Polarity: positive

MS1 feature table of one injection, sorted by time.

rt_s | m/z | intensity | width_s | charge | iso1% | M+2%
936 | 423.355 | 1.3e2 | 9 | - | - | -
936 | 565.548 | 1.1e2 | 24 | - | - | -
936 | 688.674 | 4.9e1 | 5 | - | - | -
936 | 660.484 | 4.8e1 | 7 | - | - | -
936 | 630.481 | 4.6e1 | 7 | - | - | -
936 | 509.385 | 4.6e1 | 9 | - | - | -
937 | 542.446 | 1.2e2 | 25 | - | - | -
937 | 519.457 | 1.0e2 | 11 | - | - | -
937 | 485.387 | 9.8e1 | 17 | - | - | -
937 | 527.425 | 7.6e1 | 9 | - | - | -
937 | 426.396 | 6.8e1 | 9 | - | - | -
937 | 407.337 | 6.4e1 | 21 | - | - | -
937 | 486.393 | 5.2e1 | 5 | - | - | -
937 | 700.549 | 4.9e1 | 7 | - | - | -
937 | 655.583 | 4.2e1 | 4 | - | - | -
937 | 519.467 | 9.4e1 | 28 | - | - | -
937 | 461.376 | 8.6e1 | 7 | - | - | -
937 | 380.327 | 7.7e1 | 16 | - | - | -
937 | 587.521 | 7.5e1 | 4 | - | - | -
937 | 460.379 | 6.5e1 | 23 | - | - | -
937 | 469.359 | 5.5e1 | 4 | - | - | -
937 | 527.541 | 4.9e1 | 6 | - | - | -
937 | 678.673 | 4.6e1 | 8 | - | - | -
938 | 525.516 | 1.3e2 | 9 | - | - | -
938 | 504.450 | 1.2e2 | 77 | - | - | -
938 | 516.449 | 1.0e2 | 25 | - | - | -
938 | 573.511 | 7.8e1 | 4 | - | - | -
938 | 660.636 | 7.1e1 | 4 | - | - | -
938 | 515.411 | 6.9e1 | 4 | - | - | -
938 | 746.562 | 6.7e1 | 11 | - | - | -
938 | 674.638 | 6.6e1 | 5 | - | - | -
938 | 649.637 | 5.5e1 | 5 | - | - | -
938 | 486.496 | 4.7e1 | 4 | - | - | -
938 | 445.333 | 1.4e2 | 7 | - | - | -
938 | 615.506 | 1.0e2 | 4 | - | - | -
938 | 497.486 | 9.9e1 | 8 | - | - | -
938 | 465.407 | 9.8e1 | 12 | - | - | -
938 | 488.402 | 7.2e1 | 8 | - | - | -
938 | 624.644 | 7.2e1 | 4 | - | - | -
938 | 603.553 | 7.1e1 | 4 | - | - | -
938 | 637.645 | 5.6e1 | 14 | - | - | -
938 | 664.664 | 5.4e1 | 19 | - | - | -
938 | 412.374 | 5.4e1 | 7 | - | - | -
938 | 384.349 | 5.3e1 | 4 | - | - | -
938 | 313.237 | 4.6e1 | 4 | - | - | -
939 | 509.487 | 1.1e2 | 6 | - | - | -
939 | 633.600 | 6.1e1 | 6 | - | - | -
939 | 676.665 | 5.8e1 | 6 | - | - | -
939 | 500.406 | 4.8e1 | 2 | - | - | -
939 | 486.504 | 4.5e1 | 7 | - | - | -
939 | 528.548 | 4.5e1 | 16 | - | - | -
939 | 438.383 | 1.1e2 | 9 | - | - | -
939 | 512.403 | 1.0e2 | 5 | - | - | -
939 | 487.384 | 8.8e1 | 7 | - | - | -
939 | 335.276 | 8.5e1 | 3 | - | - | -
939 | 425.371 | 8.1e1 | 15 | - | - | -
939 | 650.650 | 8.0e1 | 14 | - | - | -
939 | 451.389 | 7.3e1 | 3 | - | - | -
939 | 486.383 | 5.9e1 | 5 | - | - | -
939 | 684.601 | 5.7e1 | 3 | - | - | -
940 | 644.597 | 7.6e1 | 3 | - | - | -
940 | 453.407 | 7.5e1 | 5 | - | - | -
940 | 456.448 | 7.2e1 | 4 | - | - | -
940 | 434.363 | 7.2e1 | 27 | - | - | -
940 | 659.524 | 6.1e1 | 6 | - | - | -
940 | 291.256 | 5.2e1 | 6 | - | - | -
940 | 547.388 | 5.1e1 | 4 | - | - | -
940 | 660.501 | 4.3e1 | 7 | - | - | -
940 | 494.813 | 4.2e1 | 5 | - | - | -
940 | 445.339 | 1.4e2 | 2 | - | - | -
940 | 463.390 | 8.9e1 | 7 | - | - | -
940 | 396.332 | 8.8e1 | 6 | - | - | -
940 | 379.304 | 8.2e1 | 15 | - | - | -
940 | 456.452 | 8.0e1 | 18 | - | - | -
940 | 609.603 | 7.4e1 | 14 | - | - | -
940 | 514.531 | 6.1e1 | 8 | - | - | -
940 | 554.453 | 5.1e1 | 5 | - | - | -
940 | 428.415 | 4.6e1 | 4 | - | - | -
940 | 672.649 | 4.4e1 | 3 | - | - | -
941 | 338.340 | 1.5e2 | 14 | - | - | -
941 | 584.501 | 1.2e2 | 6 | - | - | -
941 | 489.384 | 1.1e2 | 5 | - | - | -
941 | 619.581 | 7.4e1 | 5 | - | - | -
941 | 499.507 | 6.9e1 | 19 | - | - | -
941 | 658.630 | 6.9e1 | 4 | - | - | -
941 | 670.592 | 6.4e1 | 5 | - | - | -
941 | 426.389 | 6.4e1 | 7 | - | - | -
941 | 526.425 | 1.3e2 | 9 | - | - | -
941 | 618.591 | 1.1e2 | 7 | - | - | -
941 | 461.373 | 9.3e1 | 3 | - | - | -
941 | 476.414 | 7.9e1 | 8 | - | - | -
941 | 448.377 | 7.1e1 | 6 | - | - | -
941 | 455.427 | 6.5e1 | 10 | - | - | -
941 | 555.560 | 6.5e1 | 7 | - | - | -
941 | 663.482 | 5.9e1 | 5 | - | - | -
941 | 682.624 | 4.5e1 | 6 | - | - | -
942 | 485.390 | 1.1e2 | 3 | - | - | -
942 | 531.439 | 1.0e2 | 4 | - | - | -
942 | 498.398 | 1.0e2 | 11 | - | - | -
942 | 357.260 | 8.2e1 | 6 | - | - | -
942 | 515.424 | 7.3e1 | 3 | - | - | -
942 | 672.528 | 6.2e1 | 4 | - | - | -
942 | 658.621 | 5.9e1 | 6 | - | - | -
942 | 651.658 | 4.7e1 | 7 | - | - | -
942 | 542.439 | 1.3e2 | 6 | - | - | -
942 | 616.575 | 1.0e2 | 18 | 1 | 57 | -
942 | 481.450 | 9.7e1 | 41 | - | - | -
942 | 490.432 | 9.5e1 | 16 | - | - | -
942 | 462.393 | 6.9e1 | 10 | - | - | -
942 | 514.525 | 6.6e1 | 2 | - | - | -
942 | 351.271 | 6.3e1 | 15 | - | - | -
943 | 335.279 | 8.9e1 | 5 | - | - | -
943 | 561.513 | 8.7e1 | 5 | - | - | -
943 | 499.397 | 7.9e1 | 24 | - | - | -
943 | 394.348 | 5.5e1 | 5 | - | - | -
943 | 583.594 | 5.0e1 | 8 | - | - | -
943 | 339.345 | 4.7e1 | 14 | - | - | -
943 | 492.453 | 1.2e2 | 3 | - | - | -
943 | 401.283 | 1.2e2 | 9 | - | - | -
943 | 558.499 | 1.2e2 | 34 | - | - | -
943 | 568.573 | 1.2e2 | 12 | - | - | -
943 | 598.518 | 1.1e2 | 10 | - | - | -
943 | 491.426 | 7.9e1 | 11 | - | - | -
943 | 502.421 | 7.0e1 | 6 | - | - | -
943 | 746.574 | 6.3e1 | 5 | - | - | -
943 | 455.346 | 5.9e1 | 3 | - | - | -
943 | 575.419 | 5.6e1 | 5 | - | - | -
943 | 556.572 | 5.2e1 | 5 | - | - | -
943 | 514.431 | 5.0e1 | 2 | - | - | -
944 | 445.332 | 1.6e2 | 4 | - | - | -
944 | 594.592 | 1.4e2 | 10 | - | - | -
944 | 670.299 | 1.2e2 | 4 | - | - | -
944 | 466.421 | 1.2e2 | 4 | - | - | -
944 | 495.465 | 1.2e2 | 30 | - | - | -
944 | 618.597 | 1.1e2 | 5 | - | - | -
944 | 621.604 | 8.5e1 | 12 | - | - | -
944 | 585.501 | 8.0e1 | 7 | - | - | -
944 | 581.577 | 7.8e1 | 20 | - | - | -
944 | 407.332 | 7.4e1 | 25 | - | - | -
944 | 662.647 | 7.3e1 | 9 | - | - | -
944 | 282.277 | 6.2e1 | 30 | - | - | -
944 | 384.346 | 5.8e1 | 12 | - | - | -
944 | 146.983 | 5.7e1 | 32 | - | - | -
944 | 674.662 | 5.6e1 | 10 | - | - | -
944 | 489.331 | 4.7e1 | 7 | - | - | -
944 | 472.367 | 4.7e1 | 8 | - | - | -
944 | 528.548 | 4.6e1 | 3 | - | - | -
944 | 707.492 | 4.3e1 | 6 | - | - | -
944 | 556.457 | 1.2e2 | 4 | - | - | -
944 | 624.631 | 1.0e2 | 12 | - | - | -
944 | 596.611 | 1.0e2 | 11 | - | - | -
944 | 636.638 | 1.0e2 | 6 | - | - | -
944 | 464.414 | 9.6e1 | 17 | - | - | -
944 | 453.407 | 8.1e1 | 8 | - | - | -
944 | 668.290 | 6.6e1 | 5 | - | - | -
944 | 631.585 | 6.3e1 | 8 | - | - | -
944 | 597.491 | 5.6e1 | 5 | - | - | -
944 | 647.629 | 5.5e1 | 2 | - | - | -
944 | 629.585 | 4.6e1 | 4 | - | - | -
944 | 471.476 | 4.2e1 | 6 | - | - | -
945 | 366.317 | 9.0e1 | 23 | - | - | -
945 | 642.570 | 8.8e1 | 7 | - | - | -
945 | 603.560 | 7.0e1 | 5 | - | - | -
945 | 408.362 | 7.0e1 | 3 | - | - | -
945 | 660.504 | 5.2e1 | 4 | - | - | -
945 | 406.334 | 4.8e1 | 5 | - | - | -
945 | 102.091 | 4.6e1 | 11 | - | - | -
945 | 498.403 | 1.1e2 | 3 | - | - | -
945 | 616.582 | 1.1e2 | 6 | - | - | -
945 | 443.338 | 1.0e2 | 16 | - | - | -
945 | 610.628 | 9.5e1 | 3 | - | - | -
945 | 559.489 | 9.4e1 | 5 | - | - | -
945 | 467.426 | 7.7e1 | 4 | - | - | -
945 | 515.417 | 7.5e1 | 4 | - | - | -
945 | 628.591 | 7.3e1 | 3 | - | - | -
945 | 638.654 | 6.2e1 | 9 | - | - | -
945 | 472.483 | 5.3e1 | 6 | - | - | -
945 | 395.334 | 5.0e1 | 6 | - | - | -
945 | 485.492 | 4.8e1 | 19 | - | - | -
946 | 518.461 | 1.3e2 | 4 | - | - | -
946 | 521.483 | 1.1e2 | 4 | - | - | -
946 | 507.464 | 1.1e2 | 2 | - | - | -
946 | 619.591 | 9.0e1 | 9 | - | - | -
946 | 540.438 | 6.6e1 | 4 | - | - | -
946 | 392.307 | 5.0e1 | 3 | - | - | -
946 | 600.512 | 1.5e2 | 4 | - | - | -
946 | 544.482 | 1.1e2 | 46 | - | - | -
946 | 438.390 | 1.1e2 | 6 | - | - | -
946 | 516.449 | 1.0e2 | 3 | - | - | -
946 | 519.464 | 9.9e1 | 7 | - | - | -
946 | 443.330 | 9.6e1 | 4 | - | - | -
946 | 648.639 | 9.5e1 | 13 | 1 | 59 | -
946 | 419.327 | 9.2e1 | 4 | - | - | -
946 | 630.470 | 4.7e1 | 8 | - | - | -
946 | 728.582 | 4.5e1 | 4 | - | - | -
947 | 463.393 | 1.1e2 | 5 | - | - | -
947 | 545.476 | 8.6e1 | 3 | - | - | -
947 | 607.599 | 8.1e1 | 5 | - | - | -
947 | 341.282 | 7.1e1 | 12 | - | - | -
947 | 617.576 | 6.4e1 | 5 | - | - | -
